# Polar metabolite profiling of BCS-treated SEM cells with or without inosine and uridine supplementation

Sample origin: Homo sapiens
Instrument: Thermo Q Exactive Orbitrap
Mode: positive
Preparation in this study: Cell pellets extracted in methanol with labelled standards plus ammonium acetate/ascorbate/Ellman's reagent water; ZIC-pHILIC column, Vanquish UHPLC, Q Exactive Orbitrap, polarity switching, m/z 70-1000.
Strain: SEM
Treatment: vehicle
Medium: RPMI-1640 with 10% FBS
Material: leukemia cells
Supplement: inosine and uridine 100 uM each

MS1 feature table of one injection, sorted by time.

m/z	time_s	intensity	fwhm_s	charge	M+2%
441.103	369	2.3e5	20	-	-
189.123	369	2.0e5	20	-	-
349.038	369	1.4e5	5	-	-
229.154	369	1.0e5	25	-	-
772.583	369	9.4e4	7	-	-
289.072	370	6.7e5	30	-	-
778.515	370	2.5e5	27	-	-
681.028	370	2.1e5	14	-	-
91.054	370	1.9e5	93	-	-
288.076	370	1.8e5	21	-	-
174.128	370	1.3e5	146	-	-
240.152	370	1.2e5	16	-	-
150.113	370	1.2e5	101	-	-
343.258	370	1.0e5	14	-	-
84.508	370	1.0e5	18	-	-
152.034	370	1.0e5	66	-	-
485.071	372	2.0e5	29	-	-
281.140	372	1.7e5	103	-	-
533.131	372	1.6e5	17	-	-
128.107	372	1.0e5	115	-	-
305.268	372	1.0e5	5	-	-
163.133	372	9.9e4	20	-	-
720.588	372	9.2e4	30	-	-
555.112	373	4.2e5	17	1	-
263.064	373	4.2e5	24	-	-
149.044	373	3.5e5	21	-	-
263.095	373	2.4e5	22	-	-
245.052	373	1.7e5	18	-	-
554.116	373	1.2e5	7	-	-
245.055	373	1.2e5	14	-	-
117.077	373	1.0e5	13	-	-
187.071	373	1.0e5	19	-	-
297.081	373	9.4e4	6	-	-
768.585	373	6.9e4	7	-	-
217.082	374	4.2e5	29	-	-
183.029	374	3.0e5	21	-	-
814.462	374	2.9e5	39	1	-
113.023	374	2.8e5	21	-	-
103.039	374	2.3e5	23	-	-
271.061	374	1.7e5	23	-	-
515.120	374	1.5e5	17	-	-
175.148	374	1.5e5	45	-	-
71.013	374	1.4e5	12	-	-
390.139	374	1.3e5	16	-	-
366.053	374	1.3e5	24	-	-
433.331	374	9.8e4	9	-	-
158.118	374	9.0e4	12	-	-
141.018	375	3.3e5	25	-	-
260.076	375	2.3e5	84	-	-
178.159	375	2.0e5	120	-	-
185.044	375	1.8e5	18	-	-
306.263	375	1.8e5	291	-	-
116.080	375	1.5e5	31	-	-
547.128	375	1.2e5	13	-	-
202.180	375	1.2e5	79	-	-
247.057	375	1.1e5	8	-	-
213.160	375	1.1e5	78	-	-
237.169	375	9.5e4	7	-	-
621.439	375	8.7e4	7	-	-
116.075	376	5.8e5	16	-	-
321.129	376	5.2e5	23	-	-
221.113	376	4.5e5	41	-	-
323.108	376	4.1e5	16	-	-
191.038	376	3.3e5	24	-	-
501.390	376	2.5e5	35	-	-
251.185	376	2.1e5	210	-	-
87.044	376	2.1e5	21	-	-
85.028	376	2.0e5	29	-	-
201.051	376	1.7e5	13	-	-
179.064	376	1.4e5	68	-	-
111.055	376	1.2e5	94	-	-
400.305	376	1.2e5	169	-	-
142.086	376	9.5e4	9	-	-
147.044	377	4.7e5	21	-	-
119.049	377	4.7e5	21	-	-
166.058	377	3.5e5	17	-	-
116.076	377	3.2e5	10	-	-
144.096	377	2.4e5	20	-	-
274.103	377	1.8e5	15	-	-
209.049	377	1.8e5	24	-	-
308.133	377	1.7e5	24	-	-
188.128	377	9.3e4	81	-	-
186.124	377	8.8e4	42	-	-
195.123	379	5.7e5	181	-	-
119.034	379	2.9e5	22	-	-
150.128	379	2.8e5	130	-	-
247.093	379	2.1e5	23	-	-
171.075	379	2.0e5	12	-	-
300.201	379	1.6e5	178	-	-
453.174	379	1.5e5	14	-	-
198.048	379	1.1e5	16	-	-
779.518	379	9.2e4	34	-	-
138.091	379	9.1e4	26	-	-
179.034	379	8.7e4	21	-	-
156.075	380	5.4e5	19	-	-
262.961	380	2.1e5	13	-	-
157.170	380	2.1e5	63	-	-
151.097	380	1.9e5	91	-	-
118.065	380	1.9e5	27	-	-
173.044	380	1.8e5	23	-	-
